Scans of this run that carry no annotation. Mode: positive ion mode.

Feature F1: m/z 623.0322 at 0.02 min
high [20-100%]	393.9711, 475.9929, 477.9902, 540.0056, 558.0167, 623.0323
mid [5-20%]	413.9774, 415.9707, 455.9845, 541.0082

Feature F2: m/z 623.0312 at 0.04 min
high [20-100%]	393.9690, 475.9966, 477.9898, 540.0057, 558.0156, 623.0308
mid [5-20%]	413.9769, 415.9723, 455.9859, 541.0104

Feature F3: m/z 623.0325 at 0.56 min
high [20-100%]	393.9696, 475.9945, 477.9879, 540.0049, 558.0152, 623.0319
mid [5-20%]	413.9772, 415.9699, 455.9881, 541.0071

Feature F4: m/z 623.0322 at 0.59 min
high [20-100%]	393.9708, 475.9933, 477.9870, 540.0071, 558.0161, 623.0314
mid [5-20%]	331.9531, 413.9767, 415.9725, 455.9893

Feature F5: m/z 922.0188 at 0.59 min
high [20-100%]	922.0117
low [0-5%]	104.1080, 280.0950, 500.1768, 590.7292, 752.0846

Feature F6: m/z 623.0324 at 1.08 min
high [20-100%]	393.9706, 455.9861, 475.9924, 477.9897, 540.0070, 558.0168, 623.0316
mid [5-20%]	413.9759, 415.9718, 541.0103

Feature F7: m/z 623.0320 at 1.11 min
high [20-100%]	393.9695, 455.9864, 475.9920, 477.9899, 540.0071, 558.0171, 623.0331
mid [5-20%]	331.9531, 413.9768, 415.9713

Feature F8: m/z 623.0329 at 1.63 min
high [20-100%]	393.9687, 455.9879, 475.9928, 477.9883, 540.0067, 558.0159, 623.0321
mid [5-20%]	331.9524, 413.9743, 415.9710

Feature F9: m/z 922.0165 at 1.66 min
high [20-100%]	922.0095
low [0-5%]	249.0695, 271.9207, 367.9296, 385.2007, 618.8303, 632.8416, 677.9846, 789.9631, 790.0099

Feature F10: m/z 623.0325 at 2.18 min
high [20-100%]	393.9699, 455.9836, 475.9947, 477.9885, 540.0060, 558.0176, 623.0318
mid [5-20%]	413.9763, 415.9710, 541.0098

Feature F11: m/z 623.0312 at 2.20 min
high [20-100%]	393.9691, 475.9920, 477.9885, 540.0051, 558.0166, 623.0315
mid [5-20%]	413.9779, 415.9716, 455.9892, 541.0060

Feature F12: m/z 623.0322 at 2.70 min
high [20-100%]	393.9696, 455.9891, 475.9929, 477.9885, 540.0061, 558.0173, 623.0321
mid [5-20%]	413.9780, 415.9722, 541.0089

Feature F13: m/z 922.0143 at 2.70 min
high [20-100%]	301.0699, 922.0147
low [0-5%]	277.0349, 302.0538, 302.0784, 303.0452, 320.0807, 559.9858, 677.9865, 789.9366

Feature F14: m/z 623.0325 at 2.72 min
high [20-100%]	393.9707, 475.9933, 477.9893, 540.0066, 558.0157, 623.0311
mid [5-20%]	413.9772, 415.9738, 455.9849, 541.0061

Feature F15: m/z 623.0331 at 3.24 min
high [20-100%]	393.9682, 455.9882, 475.9927, 477.9914, 540.0048, 558.0158, 623.0320
mid [5-20%]	331.9539, 413.9763, 415.9721

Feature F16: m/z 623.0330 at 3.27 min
high [20-100%]	393.9697, 455.9863, 475.9909, 477.9893, 540.0077, 558.0180, 623.0327
mid [5-20%]	413.9766, 415.9718, 541.0090

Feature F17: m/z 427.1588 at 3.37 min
high [20-100%]	179.0704
mid [5-20%]	149.1191, 151.0779, 159.1225, 180.0621, 205.1180, 206.1380, 233.1256, 234.1159, 326.1450

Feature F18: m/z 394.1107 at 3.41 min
high [20-100%]	289.0673, 303.0762, 349.0822
mid [5-20%]	167.0300, 213.0399, 259.0553, 261.0700, 304.0835, 349.0292, 350.0830

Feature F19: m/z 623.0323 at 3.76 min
high [20-100%]	393.9689, 455.9841, 475.9930, 477.9892, 540.0059, 558.0161, 623.0322
mid [5-20%]	413.9743, 415.9723, 541.0116

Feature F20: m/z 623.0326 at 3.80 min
high [20-100%]	393.9711, 455.9900, 475.9945, 477.9873, 540.0062, 558.0166, 623.0324
mid [5-20%]	331.9553, 413.9759, 415.9709

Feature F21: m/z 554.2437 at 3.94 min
high [20-100%]	536.2213, 552.2289, 554.2455
mid [5-20%]	500.2236, 516.2128, 518.2079, 519.1929, 519.2240, 534.2173, 535.2041

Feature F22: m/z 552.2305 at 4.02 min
high [20-100%]	148.0033, 397.3005, 398.3112, 552.2352
mid [5-20%]	375.2437, 379.2976, 411.2466, 518.2210, 534.2161, 536.2280

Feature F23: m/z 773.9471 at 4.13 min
high [20-100%]	462.2658, 463.2692, 480.2765, 498.2868
mid [5-20%]	337.2507, 464.2673, 481.2788, 499.2894, 516.2974
low [0-5%]	338.2547

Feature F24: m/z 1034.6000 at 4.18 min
high [20-100%]	462.2657, 463.2690, 480.2762, 498.2868
mid [5-20%]	337.2508, 464.2671, 481.2792, 499.2903, 516.2967, 1031.5938

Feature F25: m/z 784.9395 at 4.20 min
high [20-100%]	462.2650, 463.2700, 480.2748, 498.2871, 520.2693, 538.2794, 539.2839
mid [5-20%]	337.2504, 502.2601, 540.2827

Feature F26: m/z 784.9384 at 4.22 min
high [20-100%]	462.2651, 463.2688, 480.2777, 498.2881, 520.2681, 538.2796, 539.2833
mid [5-20%]	337.2499, 481.2807, 502.2570

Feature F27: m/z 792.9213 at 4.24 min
high [20-100%]	337.2492, 462.2655, 463.2689, 480.2745, 538.2784
mid [5-20%]	464.2659, 481.2787, 498.2884, 500.2195, 520.2698

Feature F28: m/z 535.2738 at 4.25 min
high [20-100%]	148.0039, 337.2491, 462.2658, 463.2697, 484.2472, 502.2575
mid [5-20%]	395.2568, 413.2658, 500.2096, 520.2709

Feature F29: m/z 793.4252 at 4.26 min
high [20-100%]	462.2640, 463.2671, 480.2774, 498.2860, 538.2840
mid [5-20%]	337.2508, 464.2664, 481.2794, 500.2141, 539.2810

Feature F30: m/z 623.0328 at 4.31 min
high [20-100%]	393.9702, 475.9937, 477.9885, 540.0059, 558.0189, 623.0328
mid [5-20%]	413.9766, 415.9718, 455.9871, 541.0113

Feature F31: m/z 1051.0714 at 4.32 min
high [20-100%]	462.2663, 480.2765, 498.2890, 516.3013, 538.2794, 539.2795
mid [5-20%]	463.2669, 481.2805, 520.2780, 1031.5986

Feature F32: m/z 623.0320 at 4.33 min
high [20-100%]	393.9702, 475.9946, 477.9885, 540.0069, 558.0157, 623.0323
mid [5-20%]	331.9518, 413.9753, 415.9714, 455.9878

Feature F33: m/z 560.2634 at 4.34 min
high [20-100%]	560.2610
mid [5-20%]	524.2353, 554.2325, 558.2440
low [0-5%]	242.0001, 337.2480, 525.2329, 536.2348, 555.2119, 557.2203

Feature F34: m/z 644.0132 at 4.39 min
high [20-100%]	554.2468, 555.2557
mid [5-20%]	463.2838, 536.2375, 556.2308, 572.2523, 619.2313
low [0-5%]	107.0766, 485.2793, 527.2477

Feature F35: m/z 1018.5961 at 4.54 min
high [20-100%]	462.2681, 464.2809, 465.2841, 522.2874
mid [5-20%]	463.2694, 466.2831, 480.2778, 482.2896, 483.2903, 504.2761

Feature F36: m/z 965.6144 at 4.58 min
high [20-100%]	337.2506, 412.2828, 413.2852, 430.2943, 466.3121
mid [5-20%]	431.2997, 448.3045, 449.3101, 464.2816, 467.3166

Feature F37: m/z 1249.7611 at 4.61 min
high [20-100%]	464.2807, 465.2846, 482.2910, 483.2956, 500.3024, 999.6061, 1000.6078
mid [5-20%]	466.2790, 501.3047, 1001.6018

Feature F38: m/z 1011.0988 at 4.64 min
high [20-100%]	464.2816, 465.2848, 482.2920, 500.3021, 501.3085, 522.2855, 523.2870
mid [5-20%]	466.2816, 483.2968, 999.6027

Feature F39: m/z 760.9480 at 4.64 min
high [20-100%]	464.2807, 465.2829, 504.2727, 522.2838, 523.2878
mid [5-20%]	397.2693, 482.2914, 486.2659, 500.3048, 505.2747

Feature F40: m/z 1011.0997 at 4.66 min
high [20-100%]	464.2831, 465.2866, 482.2919, 500.3011, 501.3058, 522.2863, 523.2894
mid [5-20%]	483.2971, 524.2838, 999.6053

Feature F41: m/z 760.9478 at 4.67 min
high [20-100%]	464.2815, 465.2857, 504.2777, 522.2842, 523.2881
mid [5-20%]	339.2642, 466.2822, 482.2922, 486.2650, 500.2975

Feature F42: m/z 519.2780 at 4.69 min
high [20-100%]	148.0041, 339.2651, 397.2690, 464.2819, 465.2852, 486.2621, 502.2294, 504.2723
mid [5-20%]	126.0224, 466.2839

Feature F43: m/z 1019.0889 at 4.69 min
high [20-100%]	464.2807, 465.2846, 482.2922, 500.3036, 522.2854, 523.2881
mid [5-20%]	466.2842, 483.2887, 501.3041, 504.2774

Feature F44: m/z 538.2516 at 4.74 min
high [20-100%]	520.2371, 538.2519
mid [5-20%]	502.2307
low [0-5%]	147.9984, 199.1029, 503.2359, 504.2389, 520.1351, 521.2383, 522.2571

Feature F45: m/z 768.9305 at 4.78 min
high [20-100%]	464.2817, 465.2866, 522.2879
mid [5-20%]	339.2668, 466.2843, 482.2908, 500.2988, 504.2742, 523.2911, 544.2617

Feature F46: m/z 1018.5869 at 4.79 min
high [20-100%]	464.2801, 482.2918, 500.2991, 522.2872, 523.2894
mid [5-20%]	462.2663, 465.2826, 483.2981, 498.2750, 501.3062

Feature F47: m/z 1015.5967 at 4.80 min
high [20-100%]	464.2816, 465.2817, 482.2880, 522.2828
mid [5-20%]	462.2643, 463.2707, 466.2834, 480.2777, 500.3019, 523.2830

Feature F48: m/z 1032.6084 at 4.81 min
high [20-100%]	464.2818, 465.2866, 482.2936, 500.3016, 522.2849
mid [5-20%]	466.2827, 483.2919, 501.3083, 523.2885, 544.2678

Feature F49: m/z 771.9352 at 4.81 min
high [20-100%]	464.2823, 465.2835, 504.2762, 522.2853, 544.2640
mid [5-20%]	339.2586, 397.2695, 466.2944, 482.2929, 523.2915

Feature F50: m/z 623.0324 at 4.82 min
high [20-100%]	393.9686, 475.9935, 477.9887, 540.0059, 558.0169, 623.0322
mid [5-20%]	331.9521, 413.9771, 415.9733, 455.9857

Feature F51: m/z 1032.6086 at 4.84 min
high [20-100%]	464.2800, 465.2857, 482.2935, 500.3054
mid [5-20%]	466.2783, 483.2967, 501.3081, 522.2880

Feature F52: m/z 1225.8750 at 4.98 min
high [20-100%]	355.2607, 373.2718, 374.2747, 817.5839
mid [5-20%]	356.2650, 391.2816, 799.5753, 818.5880
low [0-5%]	800.5762, 819.5884

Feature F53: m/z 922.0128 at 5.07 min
high [20-100%]	472.3038, 922.0096
mid [5-20%]	140.0652, 298.2796, 414.2621, 462.2274, 462.2672, 472.2518, 473.2980, 481.2799

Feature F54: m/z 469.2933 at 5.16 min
high [20-100%]	213.1639, 351.3036, 352.3040, 449.2709
mid [5-20%]	171.1165, 255.2051, 337.2511, 369.3204, 397.2809, 413.3030

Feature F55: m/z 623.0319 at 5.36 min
high [20-100%]	393.9713, 455.9870, 475.9951, 477.9878, 540.0062, 558.0182, 623.0308
mid [5-20%]	331.9540, 413.9777, 415.9745

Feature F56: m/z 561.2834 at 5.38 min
high [20-100%]	142.9385, 561.2819
mid [5-20%]	441.3385
low [0-5%]	104.1050, 201.1668, 215.1773, 439.3162, 540.2767, 559.2605

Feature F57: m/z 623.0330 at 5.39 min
high [20-100%]	393.9673, 455.9867, 475.9929, 477.9906, 540.0070, 558.0170, 623.0335
mid [5-20%]	331.9546, 413.9786, 415.9711

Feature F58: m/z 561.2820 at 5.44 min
high [20-100%]	142.9380, 561.2805
mid [5-20%]	160.9464, 441.3363
low [0-5%]	142.8902, 144.9241, 255.2037, 423.2854, 464.2860, 559.2684

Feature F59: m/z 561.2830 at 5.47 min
high [20-100%]	142.9397, 561.2833
mid [5-20%]	441.3307, 442.3403
low [0-5%]	140.0677, 141.0181, 146.9751, 441.2628

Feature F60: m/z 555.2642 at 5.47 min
high [20-100%]	555.2670
mid [5-20%]	123.1153, 166.0596, 184.0682, 457.3001, 475.3164, 501.2184, 537.2615, 538.2285, 538.2646

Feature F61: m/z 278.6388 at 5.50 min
high [20-100%]	104.1065, 149.0130, 184.0734, 190.9655, 216.9609, 228.9759, 240.0962
mid [5-20%]	112.9919, 131.0043, 167.0185

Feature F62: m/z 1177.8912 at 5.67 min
high [20-100%]	357.2773, 358.2811
mid [5-20%]	375.2844, 376.2848, 785.5890
low [0-5%]	339.2638

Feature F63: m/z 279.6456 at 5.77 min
high [20-100%]	104.1085, 184.0710, 216.9790, 228.9764
mid [5-20%]	112.9907, 131.0002, 149.0125, 190.9640, 216.9527, 240.1001

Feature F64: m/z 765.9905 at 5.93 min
high [20-100%]	104.1071, 459.2444, 518.3200, 519.3231
mid [5-20%]	184.0731, 460.2531, 496.3461, 522.3437
low [0-5%]	459.1747, 520.3238

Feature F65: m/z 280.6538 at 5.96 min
high [20-100%]	124.9992, 181.0233, 184.0727, 216.9786, 240.0991
mid [5-20%]	104.1025, 149.0164, 185.0768, 228.9797, 241.0977

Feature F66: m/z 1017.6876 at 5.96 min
high [20-100%]	184.0731, 496.3372, 522.3572
mid [5-20%]	104.1063, 185.0780, 497.3441, 518.3253, 523.3597, 544.3376

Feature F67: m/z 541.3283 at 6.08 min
high [20-100%]	104.1073, 485.2622
mid [5-20%]	146.9824, 339.2893, 486.2677

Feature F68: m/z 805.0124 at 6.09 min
high [20-100%]	104.1080, 485.2619, 544.3385, 545.3360
mid [5-20%]	485.2188, 486.2720, 522.3522, 546.3456
low [0-5%]	544.2066

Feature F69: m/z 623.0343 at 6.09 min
high [20-100%]	477.9897, 540.0063, 558.0185, 623.0322
mid [5-20%]	331.9525, 393.9728, 415.9765, 455.9908, 475.9898, 541.0104

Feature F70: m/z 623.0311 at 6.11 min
high [20-100%]	455.9837, 475.9923, 477.9897, 540.0056, 558.0201, 623.0312
mid [5-20%]	331.9600, 393.9746, 413.9729, 541.0045

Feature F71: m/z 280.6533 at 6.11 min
high [20-100%]	184.0723, 216.9763, 228.9764
mid [5-20%]	104.1075, 112.9913, 130.9989, 149.0131, 167.0201, 181.0228, 190.9648

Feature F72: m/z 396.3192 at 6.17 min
high [20-100%]	254.2831, 396.3203
mid [5-20%]	115.0523, 255.2845
low [0-5%]	184.0662, 350.3248

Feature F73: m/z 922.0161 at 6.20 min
high [20-100%]	922.0162
mid [5-20%]	98.9896, 140.0671, 473.2360, 544.3441
low [0-5%]	447.1654, 485.2629, 497.0907, 661.2600

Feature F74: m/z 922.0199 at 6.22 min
high [20-100%]	922.0170
mid [5-20%]	104.1117, 155.0168, 184.0721, 274.8568, 544.2714, 672.2692
low [0-5%]	545.0214, 575.1138, 597.2657

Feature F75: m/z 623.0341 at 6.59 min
high [20-100%]	393.9723, 475.9958, 477.9843, 540.0054, 558.0168, 623.0322
mid [5-20%]	413.9767, 415.9697, 455.9902, 541.0137

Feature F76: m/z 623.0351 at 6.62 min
high [20-100%]	393.9686, 477.9851, 540.0070, 558.0123, 623.0309
mid [5-20%]	331.9551, 415.9753, 455.9908, 475.9958, 541.0090

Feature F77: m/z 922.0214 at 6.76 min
high [20-100%]	922.0094
mid [5-20%]	135.0030, 136.0800, 184.0648, 201.1608, 301.1310, 430.8701, 644.0035

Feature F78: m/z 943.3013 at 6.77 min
high [20-100%]	322.2697, 644.0080
mid [5-20%]	135.0052, 226.9447, 322.1870, 322.2222, 323.2756
low [0-5%]	270.9706, 401.8869, 425.1654

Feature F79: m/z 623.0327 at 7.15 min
high [20-100%]	455.9854, 477.9859, 540.0068, 558.0172, 623.0325
mid [5-20%]	367.1925, 393.9672, 413.9753, 415.9784, 475.9972

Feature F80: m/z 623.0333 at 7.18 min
high [20-100%]	393.9694, 475.9911, 477.9883, 540.0078, 558.0185, 623.0343
mid [5-20%]	413.9746, 415.9702, 455.9870, 541.0107

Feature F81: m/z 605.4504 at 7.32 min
high [20-100%]	325.2069, 326.2121
mid [5-20%]	192.0626, 243.0801, 271.0959, 277.1376, 300.1492, 325.1383, 353.1732, 411.1541

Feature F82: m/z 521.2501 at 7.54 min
high [20-100%]	184.0743, 521.2469
mid [5-20%]	104.0876, 104.1093, 148.0015, 185.0750, 314.2785, 449.2637, 459.2360, 493.2582

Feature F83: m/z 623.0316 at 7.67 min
high [20-100%]	331.9509, 393.9679, 477.9889, 540.0057, 541.0109, 558.0206, 623.0314
mid [5-20%]	415.9751, 455.9897, 475.9859

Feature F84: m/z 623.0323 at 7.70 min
high [20-100%]	331.9509, 393.9693, 475.9960, 477.9846, 540.0026, 558.0149, 623.0305
mid [5-20%]	413.9738, 455.9861, 541.0078

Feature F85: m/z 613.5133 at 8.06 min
high [20-100%]	329.2401, 330.2425
mid [5-20%]	327.2353
low [0-5%]	146.9821

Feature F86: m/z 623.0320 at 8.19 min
high [20-100%]	393.9686, 415.9713, 455.9837, 477.9869, 540.0033, 541.0171, 558.0204, 623.0306
mid [5-20%]	331.9509, 475.9930

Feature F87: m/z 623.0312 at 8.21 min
high [20-100%]	393.9666, 475.9834, 477.9919, 540.0043, 558.0120, 623.0283
mid [5-20%]	413.9727, 415.9694, 455.9798, 540.9948

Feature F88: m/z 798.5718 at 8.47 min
high [20-100%]	184.0740
mid [5-20%]	146.9827, 158.9639, 200.9507, 226.9503, 615.4709, 616.4976, 738.4958, 738.5429, 739.4908

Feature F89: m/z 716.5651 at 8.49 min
high [20-100%]	184.0732, 252.2668, 264.2655, 265.2714
mid [5-20%]	200.9498, 282.2680, 310.9265, 378.9187, 518.4860, 536.5075

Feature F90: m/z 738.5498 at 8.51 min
high [20-100%]	738.5494
mid [5-20%]	158.9649, 184.0749, 200.9533, 226.9397
low [0-5%]	151.0157, 216.9202, 441.2297, 559.4873, 735.5164

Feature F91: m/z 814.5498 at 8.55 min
high [20-100%]	184.0723, 200.9532
mid [5-20%]	158.9643, 185.0806, 216.9316, 226.9497, 336.9289, 501.3552, 625.3449, 684.4169

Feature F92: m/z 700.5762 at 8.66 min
high [20-100%]	158.9651, 184.0712, 226.9501, 264.2690, 265.2707, 282.2749
mid [5-20%]	185.0755, 200.9505, 252.2635, 520.5148

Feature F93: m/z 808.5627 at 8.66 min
high [20-100%]	184.0717
mid [5-20%]	146.9798, 158.9625, 200.9535, 216.9229, 226.9452, 378.9128, 739.4452
low [0-5%]	386.8247, 472.9006

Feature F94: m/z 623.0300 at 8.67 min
high [20-100%]	393.9656, 475.9923, 477.9875, 540.0098, 558.0138, 623.0370
mid [5-20%]	331.9572, 413.9779, 415.9595, 455.9862

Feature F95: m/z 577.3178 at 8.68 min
high [20-100%]	535.2698, 536.2667, 577.3206
mid [5-20%]	184.8893, 216.9033, 237.0177, 284.8188, 317.1972, 342.2159, 463.2929

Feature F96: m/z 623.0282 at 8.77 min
high [20-100%]	226.9533, 393.9677, 455.9865, 475.9937, 477.9886, 540.0087, 558.0195, 623.0289
mid [5-20%]	216.9256, 415.9690

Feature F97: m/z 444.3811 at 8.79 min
high [20-100%]	178.0860, 444.3830
mid [5-20%]	179.0945, 184.8870, 189.1154

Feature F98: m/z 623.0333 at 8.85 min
high [20-100%]	226.9491, 393.9709, 476.0008, 477.9923, 540.0051, 541.0097, 558.0109, 623.0327
mid [5-20%]	216.9113, 349.9598

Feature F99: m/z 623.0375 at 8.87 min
high [20-100%]	216.9199, 226.9550, 331.9550, 455.9832, 477.9880, 539.9966, 558.0158
mid [5-20%]	200.9482, 393.9333, 393.9620

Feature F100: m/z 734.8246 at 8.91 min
high [20-100%]	158.9653, 184.0747, 200.9531, 226.9465
mid [5-20%]	216.9026, 227.9519, 328.8848, 336.9278, 394.8831, 544.3292

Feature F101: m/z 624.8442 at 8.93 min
high [20-100%]	622.0273, 623.0337
mid [5-20%]	158.9650, 216.9178, 226.9524, 353.9579, 393.9781, 477.9862, 540.0096, 558.0080

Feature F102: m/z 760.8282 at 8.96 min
high [20-100%]	184.0740, 216.9241, 226.9512, 352.9054
mid [5-20%]	158.9607, 200.9511, 218.9132, 294.9423, 352.8111, 485.3682

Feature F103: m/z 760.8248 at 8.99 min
high [20-100%]	184.0700, 200.9537, 216.9218, 226.9505
mid [5-20%]	218.8981, 244.9711, 294.9367, 352.8984, 420.8815, 699.4790

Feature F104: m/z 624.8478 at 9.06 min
high [20-100%]	622.0287
mid [5-20%]	158.9682, 200.9557, 216.9235, 226.9512, 477.9654, 540.0046, 558.4907, 621.9038, 623.0283

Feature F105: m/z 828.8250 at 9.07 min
high [20-100%]	216.9158, 226.9512
mid [5-20%]	158.9604, 184.0686, 200.9522, 218.9193, 352.8925, 420.8811, 430.9142, 542.2651

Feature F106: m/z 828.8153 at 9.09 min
high [20-100%]	216.9233, 226.9528
mid [5-20%]	158.9655, 184.0757, 200.9518, 218.9216, 294.9363, 352.8983, 420.8872, 826.5265

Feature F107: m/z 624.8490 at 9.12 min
high [20-100%]	622.0281, 623.0360
mid [5-20%]	158.9622, 216.9163, 226.9506, 273.1830, 477.9890, 540.0106, 558.0218, 621.9044

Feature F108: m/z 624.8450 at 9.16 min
high [20-100%]	216.9212, 622.0270
mid [5-20%]	158.9637, 226.9504, 273.1808, 413.9760, 477.9792, 540.0081, 621.9000, 623.0382

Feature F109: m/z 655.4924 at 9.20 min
high [20-100%]	655.4860
mid [5-20%]	134.9973, 158.9510, 200.9547, 216.9153, 226.9322, 317.2028, 318.2090, 321.2422, 373.2385

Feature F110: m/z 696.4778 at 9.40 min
high [20-100%]	560.4988, 561.5048
mid [5-20%]	226.9497, 560.3608, 562.4935
low [0-5%]	200.9541, 216.9308, 561.4209

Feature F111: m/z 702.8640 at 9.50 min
high [20-100%]	158.9631, 226.9511
mid [5-20%]	158.9385, 184.0735, 200.9527, 362.9105
low [0-5%]	362.8728, 637.4692

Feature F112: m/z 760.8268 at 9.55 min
high [20-100%]	158.9634, 216.9211, 226.9515
mid [5-20%]	135.0040, 184.0693, 200.9438, 218.9152, 270.9711, 352.8860, 420.8846

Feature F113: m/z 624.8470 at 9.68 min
high [20-100%]	158.9654, 216.9250, 226.9522, 539.9958, 622.0294
mid [5-20%]	200.9530, 218.9175, 331.9594, 393.9740, 623.0305

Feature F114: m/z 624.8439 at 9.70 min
high [20-100%]	158.9633, 216.9247, 226.9529, 540.0142, 622.0276
mid [5-20%]	218.9199, 475.9727, 477.9845, 623.0144
low [0-5%]	558.0091

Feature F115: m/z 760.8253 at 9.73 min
high [20-100%]	158.9676, 216.9206, 226.9503
mid [5-20%]	200.9503, 218.9174, 298.0188, 352.8968, 362.9197, 420.8745, 422.8861

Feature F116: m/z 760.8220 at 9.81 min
high [20-100%]	216.9212, 218.9206, 226.9512
mid [5-20%]	158.9658, 200.9561, 294.9414, 352.8867, 354.8981, 362.9198, 691.5182

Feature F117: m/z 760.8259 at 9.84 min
high [20-100%]	158.9653, 216.9231, 226.9517
mid [5-20%]	101.0732, 218.9206, 227.9527, 352.8979, 362.9418, 422.8840, 691.5263

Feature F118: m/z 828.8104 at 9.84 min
high [20-100%]	158.9651, 216.9192, 218.9190, 226.9539
mid [5-20%]	294.9337, 352.8999, 362.9221, 420.8867, 559.5121, 691.5161

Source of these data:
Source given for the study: animalia
MS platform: maXis
Preparation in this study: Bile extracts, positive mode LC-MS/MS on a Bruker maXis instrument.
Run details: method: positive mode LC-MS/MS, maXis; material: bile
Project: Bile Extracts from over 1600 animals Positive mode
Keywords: Bile Acids, Animals, Bile Salts
